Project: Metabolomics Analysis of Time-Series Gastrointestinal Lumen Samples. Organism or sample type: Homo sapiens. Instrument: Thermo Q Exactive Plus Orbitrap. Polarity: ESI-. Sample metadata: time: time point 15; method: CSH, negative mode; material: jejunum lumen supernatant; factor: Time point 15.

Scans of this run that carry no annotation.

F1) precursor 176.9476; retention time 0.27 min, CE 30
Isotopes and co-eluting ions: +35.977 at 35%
idx	ProductMz	I
1	76.9684	1
2	94.9788	9
3	156.9412	100
4	158.9366	9
5	174.9524	1
6	176.9475	15

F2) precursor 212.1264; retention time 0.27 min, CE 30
idx	ProductMz	I
1	92.0488	34
2	93.0328	5
3	134.0264	5
4	136.0418	22
5	140.9998	34
6	146.0956	49
7	148.1113	100
8	156.0106	25

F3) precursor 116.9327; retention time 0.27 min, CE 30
idx	ProductMz	I
1	99.9241	24
2	116.9331	100

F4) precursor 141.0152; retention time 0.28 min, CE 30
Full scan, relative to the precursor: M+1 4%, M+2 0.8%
idx	ProductMz	I
1	81.0149	74
2	97.6389	100
3	98.4202	87

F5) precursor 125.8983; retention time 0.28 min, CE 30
idx	ProductMz	I
1	81.8672	2
2	89.4800	2
3	125.8981	100

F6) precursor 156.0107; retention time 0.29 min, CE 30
idx	ProductMz	I
1	72.0666	1
2	74.9675	1
3	78.9717	1
4	79.9793	4
5	92.0488	41
6	113.8788	1
7	114.0661	1
8	118.0741	1
9	156.0107	100

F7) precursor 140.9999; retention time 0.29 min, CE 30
idx	ProductMz	I
1	141.0188	100

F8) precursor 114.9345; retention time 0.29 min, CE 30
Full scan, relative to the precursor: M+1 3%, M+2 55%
idx	ProductMz	I
1	114.9100	1
2	114.9344	100

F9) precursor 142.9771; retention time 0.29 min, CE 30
idx	ProductMz	I
1	72.8486	17
2	98.5732	19
3	135.6775	20
4	142.9774	100

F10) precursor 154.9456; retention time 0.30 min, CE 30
idx	ProductMz	I
1	72.9914	1
2	119.9072	1
3	154.9455	100

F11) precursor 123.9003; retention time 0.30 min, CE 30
idx	ProductMz	I
1	81.0434	1
2	123.9002	100

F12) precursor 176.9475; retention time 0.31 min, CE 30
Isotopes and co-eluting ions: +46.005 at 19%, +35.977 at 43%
idx	ProductMz	I
1	76.9683	1
2	94.9788	7
3	156.9413	100
4	158.9371	8
5	176.9474	19

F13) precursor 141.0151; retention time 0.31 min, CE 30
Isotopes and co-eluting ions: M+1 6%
idx	ProductMz	I
1	88.1700	93
2	123.2735	95
3	138.4043	94
4	141.0191	100

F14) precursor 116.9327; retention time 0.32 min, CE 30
idx	ProductMz	I
1	73.0276	2
2	99.9240	17
3	116.9327	100

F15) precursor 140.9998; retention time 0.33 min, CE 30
idx	ProductMz	I
1	79.4000	94
2	93.4048	90
3	98.5648	91
4	103.7620	100
5	112.0379	93
6	119.8557	99

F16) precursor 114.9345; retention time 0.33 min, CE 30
idx	ProductMz	I
1	114.9107	1
2	114.9345	100

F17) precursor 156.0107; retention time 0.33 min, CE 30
idx	ProductMz	I
1	79.9795	1
2	92.0488	45
3	156.0107	100

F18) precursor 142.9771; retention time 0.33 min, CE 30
idx	ProductMz	I
1	74.8452	25
2	79.1535	20
3	113.6153	19
4	120.0111	19
5	142.9777	100

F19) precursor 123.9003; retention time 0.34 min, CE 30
idx	ProductMz	I
1	70.2259	2
2	72.8167	2
3	100.4895	2
4	123.9003	100

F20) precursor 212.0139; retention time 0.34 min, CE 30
idx	ProductMz	I
1	92.0488	31
2	134.0263	7
3	136.0421	23
4	140.9997	30
5	146.0956	53
6	148.1113	100
7	156.0106	25

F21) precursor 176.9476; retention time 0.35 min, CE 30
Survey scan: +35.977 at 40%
idx	ProductMz	I
1	76.9684	1
2	94.9787	10
3	156.9413	100
4	158.9362	8
5	174.9534	1
6	176.9476	21

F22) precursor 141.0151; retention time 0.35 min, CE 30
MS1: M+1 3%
idx	ProductMz	I
1	75.6862	80
2	89.6231	73
3	89.8659	82
4	107.2524	80
5	141.0190	100

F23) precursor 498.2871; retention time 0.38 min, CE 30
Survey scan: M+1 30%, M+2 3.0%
idx	ProductMz	I
1	498.0623	1
2	498.1505	1
3	498.2869	100
4	498.4251	1
5	498.4609	1

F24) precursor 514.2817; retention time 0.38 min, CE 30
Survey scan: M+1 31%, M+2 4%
idx	ProductMz	I
1	514.0522	1
2	514.0977	1
3	514.2817	100
4	514.4262	1
5	514.4620	1

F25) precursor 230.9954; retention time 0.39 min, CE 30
idx	ProductMz	I
1	151.0383	100
2	151.0736	1
3	230.9947	21

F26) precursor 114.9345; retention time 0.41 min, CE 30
idx	ProductMz	I
1	71.0120	1
2	79.1946	1
3	114.9345	100

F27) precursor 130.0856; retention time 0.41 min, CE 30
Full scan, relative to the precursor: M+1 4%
idx	ProductMz	I
1	130.0390	1
2	130.0855	100

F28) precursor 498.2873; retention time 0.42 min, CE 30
idx	ProductMz	I
1	133.9229	7
2	191.0544	9
3	198.0632	7
4	282.0510	7
5	304.2102	8
6	485.8049	7
7	498.2879	100

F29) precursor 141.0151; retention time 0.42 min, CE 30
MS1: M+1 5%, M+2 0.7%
idx	ProductMz	I
1	77.0789	78
2	77.9761	74
3	82.8789	83
4	86.0248	84
5	87.0333	71
6	87.0549	71
7	89.1188	81
8	104.9593	72
9	108.0850	69
10	110.9521	76
11	114.0732	66
12	121.8779	100
13	123.0326	82
14	125.8962	78
15	135.0072	67

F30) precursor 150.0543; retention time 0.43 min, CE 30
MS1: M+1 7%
idx	ProductMz	I
1	105.9531	8
2	107.0359	41
3	108.0437	5
4	150.0542	100

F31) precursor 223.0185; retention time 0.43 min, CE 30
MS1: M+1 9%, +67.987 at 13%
idx	ProductMz	I
1	141.0152	100
2	180.0351	3
3	181.0189	1
4	205.0428	5

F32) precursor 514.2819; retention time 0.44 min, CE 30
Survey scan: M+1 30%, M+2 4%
idx	ProductMz	I
1	514.0972	1
2	514.1380	1
3	514.2817	100
4	514.4255	1
5	514.4594	1

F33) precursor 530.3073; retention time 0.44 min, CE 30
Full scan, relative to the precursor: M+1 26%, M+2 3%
idx	ProductMz	I
1	74.0230	25
2	386.3021	2
3	448.3045	100
4	452.2762	9
5	470.2864	25
6	530.3067	18

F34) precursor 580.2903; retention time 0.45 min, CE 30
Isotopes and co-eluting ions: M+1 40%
idx	ProductMz	I
1	498.2871	100
2	520.2709	1

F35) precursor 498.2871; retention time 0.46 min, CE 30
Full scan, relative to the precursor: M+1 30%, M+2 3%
idx	ProductMz	I
1	124.5678	1
2	498.2870	100

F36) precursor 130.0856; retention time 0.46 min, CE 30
idx	ProductMz	I
1	70.8954	4
2	104.1090	4
3	130.0856	100

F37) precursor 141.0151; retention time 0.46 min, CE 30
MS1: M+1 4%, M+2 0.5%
idx	ProductMz	I
1	77.8799	100
2	120.3876	89
3	120.7140	76

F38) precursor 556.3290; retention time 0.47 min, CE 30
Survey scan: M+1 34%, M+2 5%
idx	ProductMz	I
1	139.0780	1
2	556.3284	100

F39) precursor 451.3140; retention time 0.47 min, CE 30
idx	ProductMz	I
1	74.0230	13
2	75.0262	2
3	76.0273	3
4	405.3123	1
5	407.3240	1
6	451.3136	100

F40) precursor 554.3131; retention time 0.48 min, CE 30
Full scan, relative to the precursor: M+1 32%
idx	ProductMz	I
1	124.0053	1
2	518.0149	1
3	554.3130	100

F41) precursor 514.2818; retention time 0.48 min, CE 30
idx	ProductMz	I
1	92.1134	1
2	122.9737	5
3	151.0899	1
4	161.9418	1
5	200.9375	3
6	298.2932	1
7	432.2392	1
8	514.2833	100

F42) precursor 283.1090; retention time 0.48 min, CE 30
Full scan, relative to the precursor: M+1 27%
idx	ProductMz	I
1	163.8661	1
2	253.0531	1
3	283.1090	100

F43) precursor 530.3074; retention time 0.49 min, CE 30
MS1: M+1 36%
idx	ProductMz	I
1	71.1040	1
2	74.0231	20
3	201.2328	2
4	300.7077	1
5	404.3154	2
6	448.2300	1
7	448.2466	1
8	448.3044	100
9	470.2861	6

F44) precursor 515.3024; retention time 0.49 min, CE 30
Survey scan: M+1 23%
idx	ProductMz	I
1	96.0179	1
2	96.9583	6
3	148.1583	1
4	202.2548	2
5	457.1476	1
6	469.1764	1
7	515.3019	100

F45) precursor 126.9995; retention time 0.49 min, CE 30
idx	ProductMz	I
1	91.6500	71
2	99.3849	100
3	112.2263	69
4	115.1349	76

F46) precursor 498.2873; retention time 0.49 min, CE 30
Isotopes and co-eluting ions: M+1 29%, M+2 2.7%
idx	ProductMz	I
1	124.5690	1
2	200.8799	1
3	498.2872	100

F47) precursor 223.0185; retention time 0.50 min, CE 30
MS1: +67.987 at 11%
idx	ProductMz	I
1	76.9035	1
2	141.0152	100
3	163.8521	2
4	175.1850	2
5	177.0182	2
6	205.0437	3
7	208.0361	3

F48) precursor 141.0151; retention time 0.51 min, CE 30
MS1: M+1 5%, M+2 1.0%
idx	ProductMz	I
1	82.7055	89
2	94.7507	91
3	112.3314	100

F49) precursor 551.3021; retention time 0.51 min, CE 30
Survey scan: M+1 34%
idx	ProductMz	I
1	96.9579	1
2	137.8218	1
3	551.3023	100

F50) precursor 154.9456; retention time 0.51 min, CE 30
idx	ProductMz	I
1	88.5159	2
2	114.0955	1
3	154.9456	100

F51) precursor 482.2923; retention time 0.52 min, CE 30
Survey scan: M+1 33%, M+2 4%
idx	ProductMz	I
1	482.1253	1
2	482.1608	1
3	482.2920	100
4	482.4198	1
5	482.5088	1

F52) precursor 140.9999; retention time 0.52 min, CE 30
idx	ProductMz	I
1	107.6296	100
2	123.6833	96

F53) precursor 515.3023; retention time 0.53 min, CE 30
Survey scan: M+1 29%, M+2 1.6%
idx	ProductMz	I
1	96.9583	1
2	128.8331	1
3	202.2464	1
4	515.3021	100

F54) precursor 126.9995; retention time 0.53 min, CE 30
idx	ProductMz	I
1	76.4860	100

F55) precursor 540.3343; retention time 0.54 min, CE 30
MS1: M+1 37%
idx	ProductMz	I
1	135.0790	1
2	135.0916	1
3	540.3340	100

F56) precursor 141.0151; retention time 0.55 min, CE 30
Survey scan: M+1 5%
idx	ProductMz	I
1	70.0570	82
2	70.3039	95
3	80.5254	100
4	94.0270	92

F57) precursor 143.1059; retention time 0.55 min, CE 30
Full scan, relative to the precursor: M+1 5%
idx	ProductMz	I
1	143.0239	46
2	143.0367	15
3	143.0486	100
4	143.1058	87

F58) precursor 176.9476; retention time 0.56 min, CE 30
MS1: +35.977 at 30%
idx	ProductMz	I
1	94.9790	3
2	156.9412	100
3	158.9371	9
4	174.9531	1
5	176.9472	20

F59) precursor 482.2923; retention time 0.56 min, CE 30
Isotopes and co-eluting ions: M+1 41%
idx	ProductMz	I
1	197.9088	2
2	482.2921	100

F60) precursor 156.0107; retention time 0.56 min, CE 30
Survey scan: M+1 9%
idx	ProductMz	I
1	79.9793	4
2	92.0489	48
3	156.0107	100

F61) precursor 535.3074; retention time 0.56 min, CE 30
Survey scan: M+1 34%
idx	ProductMz	I
1	96.9583	1
2	133.8227	1
3	133.8359	1
4	535.3070	100

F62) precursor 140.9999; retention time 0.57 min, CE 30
idx	ProductMz	I
1	88.2047	98
2	116.4007	100
3	119.5154	91

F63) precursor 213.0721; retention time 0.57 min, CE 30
idx	ProductMz	I
1	92.0489	15
2	93.0521	17
3	136.0421	13
4	137.0462	9
5	140.9998	15
6	142.0030	22
7	147.0992	45
8	148.1114	6
9	149.1149	100
10	156.0106	10
11	157.0142	13

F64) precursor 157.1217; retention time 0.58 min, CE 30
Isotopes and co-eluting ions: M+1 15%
idx	ProductMz	I
1	93.0522	2
2	96.9745	4
3	98.9373	1
4	105.8553	1
5	113.9245	8
6	157.1216	100

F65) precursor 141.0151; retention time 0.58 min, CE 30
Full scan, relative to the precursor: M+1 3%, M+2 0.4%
idx	ProductMz	I
1	84.4170	60
2	89.3803	59
3	100.2473	61
4	102.9028	60
5	141.0184	100

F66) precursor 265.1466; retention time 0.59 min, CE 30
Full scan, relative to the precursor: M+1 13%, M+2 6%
idx	ProductMz	I
1	96.9584	36
2	265.1466	100

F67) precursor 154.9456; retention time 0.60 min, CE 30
idx	ProductMz	I
1	154.9456	100
2	154.9774	1
3	155.1061	1

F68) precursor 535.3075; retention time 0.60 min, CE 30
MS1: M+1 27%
idx	ProductMz	I
1	133.8241	1
2	358.4025	1
3	377.3961	1
4	535.3075	100

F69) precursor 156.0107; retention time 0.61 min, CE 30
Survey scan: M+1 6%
idx	ProductMz	I
1	78.9716	3
2	79.9795	2
3	92.0488	47
4	156.0107	100

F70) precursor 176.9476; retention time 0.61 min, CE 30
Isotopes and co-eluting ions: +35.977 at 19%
idx	ProductMz	I
1	94.9790	4
2	156.9413	100
3	158.9371	10
4	174.9530	3
5	176.9474	20

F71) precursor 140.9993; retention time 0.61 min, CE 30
idx	ProductMz	I
1	73.0876	76
2	76.7536	77
3	80.5428	100
4	118.8313	84

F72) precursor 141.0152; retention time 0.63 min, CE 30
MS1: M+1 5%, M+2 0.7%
idx	ProductMz	I
1	74.9769	96
2	80.2751	100
3	120.8896	75
4	129.8095	82

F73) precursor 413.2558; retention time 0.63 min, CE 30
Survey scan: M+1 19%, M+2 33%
idx	ProductMz	I
1	80.0410	57
2	330.8910	100
3	359.2699	59

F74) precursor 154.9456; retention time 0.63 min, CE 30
idx	ProductMz	I
1	72.9916	1
2	154.9456	100
